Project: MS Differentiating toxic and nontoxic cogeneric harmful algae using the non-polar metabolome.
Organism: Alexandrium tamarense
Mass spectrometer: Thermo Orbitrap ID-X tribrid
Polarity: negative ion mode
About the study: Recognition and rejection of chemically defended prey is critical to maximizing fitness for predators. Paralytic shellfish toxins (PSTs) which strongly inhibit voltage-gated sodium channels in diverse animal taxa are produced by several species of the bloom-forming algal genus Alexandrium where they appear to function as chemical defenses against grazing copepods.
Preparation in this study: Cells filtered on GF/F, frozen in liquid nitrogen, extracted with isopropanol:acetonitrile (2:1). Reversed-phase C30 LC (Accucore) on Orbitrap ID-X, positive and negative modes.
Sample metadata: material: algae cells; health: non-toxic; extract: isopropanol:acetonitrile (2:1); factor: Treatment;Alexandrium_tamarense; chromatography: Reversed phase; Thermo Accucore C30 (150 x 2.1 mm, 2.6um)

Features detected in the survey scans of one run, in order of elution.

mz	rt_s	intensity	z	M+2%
426.838	45	1.3e5	-	-
338.792	45	1.2e5	-	-
449.082	45	1.2e5	-	-
550.848	45	1.2e5	-	-
466.797	45	1.1e5	-	-
424.840	45	1.1e5	-	-
314.854	45	1.1e5	-	-
182.870	45	1.1e5	-	-
530.790	45	1.0e5	-	-
517.058	45	8.1e4	-	-
380.905	45	5.1e5	1	-
444.898	45	4.5e5	1	66
586.810	45	3.9e5	1	70
462.802	45	3.7e5	1	75
269.892	45	3.5e5	1	80
320.889	45	2.9e5	-	-
494.886	45	2.7e5	1	-
460.805	45	2.5e5	1	-
322.886	45	2.5e5	-	-
594.842	45	2.0e5	-	-
357.853	45	2.0e5	-	-
243.099	45	1.6e5	-	-
163.002	45	1.6e5	-	-
540.819	45	1.5e5	1	47
362.844	45	1.4e5	-	-
302.828	45	1.4e5	-	-
452.773	45	1.3e5	-	-
154.970	45	1.3e5	-	-
226.904	45	1.3e5	-	-
290.817	45	1.3e5	-	-
342.943	45	1.1e5	-	-
448.893	45	1.0e5	-	-
442.744	45	9.9e4	-	-
239.836	45	9.4e4	-	-
291.947	45	9.3e4	-	-
574.784	45	9.2e4	-	-
397.110	45	9.0e4	-	-
378.847	45	8.6e4	-	-
484.857	46	4.6e5	1	23
212.940	46	3.5e5	-	-
224.812	46	3.2e5	-	-
326.920	46	3.0e5	1	85
165.940	46	2.9e5	-	-
280.921	46	2.7e5	-	-
214.937	46	2.6e5	-	-
475.829	46	2.6e5	-	-
318.889	46	2.5e5	1	35
222.815	46	1.7e5	-	-
237.839	46	1.7e5	-	-
576.782	46	1.6e5	-	-
173.435	46	1.5e5	-	-
296.851	46	1.5e5	-	-
184.927	46	1.4e5	-	-
206.908	46	1.3e5	-	-
320.732	46	1.2e5	-	-
225.813	46	1.2e5	-	-
474.036	46	1.1e5	-	-
184.868	46	1.1e5	-	-
504.855	46	1.1e5	-	-
290.957	46	1.0e5	-	-
264.868	46	1.0e5	-	-
352.815	46	8.6e4	-	-
273.887	46	8.2e4	-	-
182.930	47	4.3e5	-	-
232.998	47	2.5e5	-	-
276.954	47	1.6e5	-	-
224.907	47	1.1e5	-	-
216.981	47	4.9e5	-	-
413.105	47	1.2e5	-	-
167.937	47	1.1e5	-	-
503.919	48	1.2e5	-	-
295.119	48	3.6e5	-	-
258.062	48	2.6e5	-	-
294.039	48	2.0e5	-	-
181.017	48	1.9e5	-	-
207.007	48	1.9e5	-	-
351.075	48	1.8e5	-	-
212.057	48	1.4e5	-	-
166.833	48	1.4e5	-	-
187.083	48	1.3e5	-	-
328.062	48	9.6e4	-	-
614.900	48	8.3e4	-	-
220.098	49	4.1e5	-	-
266.044	49	3.8e5	-	-
326.065	49	3.1e5	-	-
237.044	49	2.8e5	-	-
296.078	49	2.1e5	-	-
310.070	49	1.9e5	-	-
299.866	49	1.8e5	-	-
297.869	49	1.8e5	-	-
434.195	49	1.8e5	-	-
167.002	49	1.6e5	-	-
345.147	49	1.4e5	-	-
268.041	49	1.3e5	-	-
264.052	49	1.2e5	-	-
280.047	49	1.2e5	-	-
715.480	49	1.2e5	-	-
379.116	49	4.6e5	1	-
307.096	49	4.2e5	-	-
361.142	49	3.6e5	1	38
391.153	49	2.5e5	-	-
341.124	49	2.5e5	-	-
423.143	49	2.0e5	-	-
309.093	49	1.5e5	-	-
407.112	49	1.4e5	-	-
413.137	49	1.3e5	-	-
949.671	49	1.1e5	-	-
391.117	49	1.1e5	-	-
365.101	49	1.1e5	-	-
441.133	49	1.0e5	-	-
263.070	49	9.9e4	-	-
216.994	49	9.5e4	-	-
473.159	49	9.4e4	-	-
443.148	49	9.2e4	-	-
367.116	49	8.5e4	-	-
367.140	49	8.4e4	-	-
289.085	49	8.4e4	-	-
415.138	50	3.7e5	-	-
421.128	50	2.9e5	-	-
466.186	50	2.9e5	-	-
343.116	50	2.6e5	-	-
279.124	50	2.2e5	-	-
371.127	50	2.0e5	-	-
451.138	50	1.9e5	-	-
253.109	50	1.9e5	-	-
509.154	50	1.8e5	-	-
595.260	50	1.6e5	-	-
489.190	50	1.6e5	-	-
192.067	50	1.6e5	-	-
307.119	50	1.5e5	-	-
365.137	50	1.5e5	-	-
517.186	50	1.5e5	-	-
417.135	50	1.4e5	-	-
279.064	50	1.3e5	-	-
387.121	50	1.3e5	-	-
411.158	50	1.3e5	-	-
379.153	50	1.3e5	-	-
352.995	50	1.2e5	-	-
725.509	50	1.2e5	-	-
347.126	50	1.1e5	-	-
405.156	50	1.1e5	-	-
409.127	50	1.0e5	-	-
343.131	50	1.0e5	-	-
425.137	50	1.0e5	-	-
351.121	50	9.5e4	-	-
293.080	50	9.3e4	-	-
467.160	50	9.2e4	-	-
323.090	50	8.3e4	-	-
461.159	50	8.2e4	-	-
173.030	50	3.9e5	-	-
352.140	50	3.6e5	-	-
483.180	50	2.7e5	-	-
407.148	50	2.5e5	-	-
507.157	50	2.5e5	-	-
353.137	50	2.3e5	-	-
497.335	50	2.3e5	-	-
335.150	50	2.1e5	-	-
471.180	50	2.0e5	-	-
445.164	50	2.0e5	-	-
292.083	50	2.0e5	-	-
433.164	50	1.9e5	-	-
313.129	50	1.8e5	-	-
278.908	50	1.8e5	-	-
419.148	50	1.7e5	-	-
325.085	50	1.7e5	-	-
355.131	50	1.6e5	-	-
731.320	50	1.6e5	-	-
457.164	50	1.6e5	1	-
425.159	50	1.5e5	-	-
485.196	50	1.5e5	-	-
349.106	50	1.5e5	-	-
763.310	50	1.3e5	-	-
403.117	50	1.3e5	-	-
361.106	50	1.3e5	-	-
407.184	50	1.2e5	-	-
375.121	50	1.2e5	-	-
413.174	50	1.2e5	-	-
405.169	50	1.2e5	-	-
525.168	50	1.2e5	-	-
747.316	50	1.2e5	-	-
519.157	50	1.2e5	-	-
435.143	50	1.1e5	-	-
499.175	50	1.1e5	-	-
409.164	50	1.1e5	-	-
475.175	50	1.1e5	-	-
357.155	50	1.1e5	-	-
399.122	50	1.1e5	-	-
433.127	50	1.0e5	-	-
419.184	50	1.0e5	-	-
294.075	50	1.0e5	-	-
521.154	50	9.6e4	-	-
187.098	50	9.3e4	-	-
439.130	50	9.3e4	-	-
437.159	50	9.1e4	-	-
503.206	50	8.9e4	-	-
392.888	50	8.9e4	-	-
444.224	50	8.7e4	-	-
377.173	50	8.6e4	-	-
468.183	50	8.4e4	-	-
304.104	50	8.4e4	-	-
165.022	51	3.3e5	-	-
363.121	51	2.9e5	-	-
326.133	51	2.1e5	-	-
381.113	51	1.7e5	-	-
351.145	51	1.6e5	-	-
357.195	51	1.6e5	-	-
487.175	51	1.6e5	-	-
421.187	51	1.5e5	-	-
779.305	51	1.5e5	-	-
451.175	51	1.4e5	-	-
543.134	51	1.4e5	-	-
333.111	51	1.3e5	-	-
349.142	51	1.3e5	-	-
449.195	51	1.3e5	-	-
423.124	51	1.3e5	-	-
238.072	51	1.3e5	-	-
375.158	51	1.2e5	-	-
431.185	51	1.1e5	-	-
333.134	51	1.0e5	-	-
399.158	51	1.0e5	-	-
421.200	51	1.0e5	-	-
409.119	51	9.7e4	-	-
461.195	51	9.6e4	-	-
156.866	51	9.5e4	-	-
375.181	51	8.8e4	-	-
742.353	51	8.6e4	-	-
415.153	52	2.6e5	1	44
387.158	52	2.5e5	1	34
373.142	52	2.4e5	-	-
381.132	52	2.3e5	-	-
243.124	52	1.8e5	-	-
377.137	52	1.7e5	-	-
447.180	52	1.6e5	-	-
459.180	52	1.6e5	-	-
154.869	52	1.5e5	-	-
241.759	52	1.5e5	-	-
381.155	52	1.4e5	-	-
501.191	52	1.3e5	-	-
164.927	52	1.2e5	-	-
395.127	52	1.2e5	-	-
469.201	52	1.2e5	-	-
393.169	52	1.2e5	-	-
407.103	52	1.1e5	-	-
287.105	52	1.1e5	-	-
535.152	52	1.1e5	-	-
505.186	52	1.1e5	-	-
363.145	52	1.1e5	-	-
159.860	52	9.5e4	-	-
335.127	52	9.5e4	-	-
515.206	52	9.4e4	-	-
421.119	52	8.6e4	-	-
359.150	52	3.4e5	1	-
257.820	52	3.3e5	-	-
403.153	52	3.2e5	1	33
421.164	52	3.0e5	-	-
209.834	52	2.8e5	-	-
255.823	52	2.7e5	-	-
200.999	52	2.5e5	-	-
353.160	52	2.5e5	-	-
393.132	52	2.0e5	-	-
157.863	52	2.0e5	-	-
301.085	52	1.9e5	-	-
287.114	52	1.9e5	-	-
385.142	52	1.8e5	-	-
389.174	52	1.8e5	-	-
401.137	52	1.7e5	-	-
463.175	52	1.6e5	-	-
309.135	52	1.5e5	-	-
477.191	52	1.5e5	-	-
359.163	52	1.5e5	-	-
443.185	52	1.5e5	-	-
365.118	52	1.4e5	-	-
223.098	52	1.4e5	-	-
757.344	52	1.4e5	-	-
323.150	52	1.3e5	-	-
491.162	52	1.2e5	-	-
545.131	52	1.2e5	-	-
761.295	52	1.2e5	-	-
361.165	52	1.2e5	-	-
421.143	52	1.2e5	-	-
275.129	52	1.1e5	-	-
739.334	52	1.1e5	-	-
283.119	52	1.1e5	-	-
435.179	52	1.1e5	-	-
467.170	52	1.1e5	-	-
495.182	52	1.0e5	-	-
417.169	52	1.0e5	-	-
225.113	52	9.7e4	-	-
353.143	52	9.6e4	-	-
448.157	52	9.6e4	-	-
369.111	52	9.3e4	-	-
732.324	52	9.3e4	-	-
729.305	52	8.9e4	-	-
449.159	52	8.7e4	-	-
391.212	52	8.4e4	-	-
197.082	52	8.4e4	-	-
441.170	52	8.3e4	-	-
319.155	53	3.6e5	-	-
311.150	53	2.7e5	-	-
493.185	53	2.4e5	-	-
343.139	53	2.1e5	-	-
379.176	53	1.9e5	-	-
331.095	53	1.9e5	-	-
429.169	53	1.8e5	-	-
715.325	53	1.7e5	-	-
433.200	53	1.7e5	-	-
337.166	53	1.6e5	-	-
203.799	53	1.5e5	-	-
164.839	53	1.4e5	-	-
697.315	53	1.4e5	-	-
357.147	53	1.4e5	-	-
273.125	53	1.3e5	-	-
473.195	53	1.3e5	-	-
321.171	53	1.3e5	-	-
341.160	53	1.3e5	-	-
241.758	53	1.2e5	-	-
347.150	53	1.1e5	-	-
243.756	53	1.1e5	-	-
604.334	53	1.1e5	-	-
485.232	53	1.1e5	-	-
435.216	53	1.0e5	-	-
537.149	53	9.9e4	-	-
457.200	53	9.5e4	-	-
469.185	53	8.8e4	-	-
507.201	53	8.7e4	-	-
339.145	53	8.5e4	-	-
487.211	53	8.4e4	-	-
767.297	53	8.1e4	-	-
288.937	53	4.9e5	1	17
385.166	53	4.5e5	-	-
195.103	53	2.6e5	-	-
741.349	53	2.3e5	-	-
239.761	53	1.8e5	-	-
481.185	53	1.7e5	-	-
173.436	53	1.6e5	-	-
291.124	53	1.4e5	-	-
393.155	53	1.4e5	-	-
455.185	53	1.4e5	-	-
227.060	53	1.3e5	-	-
301.145	53	1.3e5	-	-
221.889	53	1.2e5	-	-
453.190	53	1.1e5	-	-
371.171	53	1.1e5	-	-
435.203	53	1.1e5	-	-
209.085	53	1.1e5	-	-
713.310	53	1.0e5	-	-
219.892	53	9.7e4	-	-
501.227	53	9.0e4	-	-
743.329	53	8.9e4	-	-
475.211	53	8.6e4	-	-
391.189	53	8.6e4	-	-
193.087	53	8.5e4	-	-
265.109	54	2.5e5	-	-
167.834	54	2.4e5	-	-
467.187	54	2.3e5	-	-
293.140	54	2.2e5	-	-
259.119	54	2.0e5	-	-
321.092	54	1.8e5	-	-
1009.705	54	1.7e5	-	-
441.177	54	1.6e5	-	-
402.917	54	1.4e5	-	-
367.176	54	1.4e5	-	-
263.129	54	1.3e5	-	-
677.333	54	1.3e5	-	-
255.124	54	1.2e5	-	-
237.114	54	1.2e5	-	-
311.114	54	1.1e5	-	-
249.114	54	8.9e4	-	-
251.129	54	8.8e4	-	-
181.087	54	8.7e4	-	-
199.098	54	8.7e4	-	-
699.330	54	8.3e4	-	-
160.976	54	5.1e5	-	-
725.354	54	3.9e5	1	-
661.338	54	3.8e5	1	-
242.177	54	3.8e5	-	-
723.339	54	3.5e5	1	-
439.174	54	2.8e5	-	-
431.171	54	2.1e5	-	-
483.149	54	2.0e5	-	-
1522.999	54	2.0e5	1	54
705.328	54	1.6e5	-	-
365.160	54	1.6e5	-	-
483.216	54	1.4e5	-	-
377.160	54	1.3e5	-	-
246.960	54	1.3e5	-	-
221.118	54	1.2e5	-	-
495.261	54	1.1e5	-	-
739.370	54	1.0e5	-	-
169.087	54	1.0e5	-	-
323.186	54	9.7e4	-	-
259.817	54	9.7e4	-	-
419.208	54	8.9e4	-	-
747.469	54	8.7e4	-	-
308.078	54	8.6e4	-	-
393.123	54	8.6e4	-	-
307.155	54	8.5e4	-	-
350.126	55	5.4e5	1	-
709.359	55	3.9e5	1	-
189.008	55	2.0e5	-	-
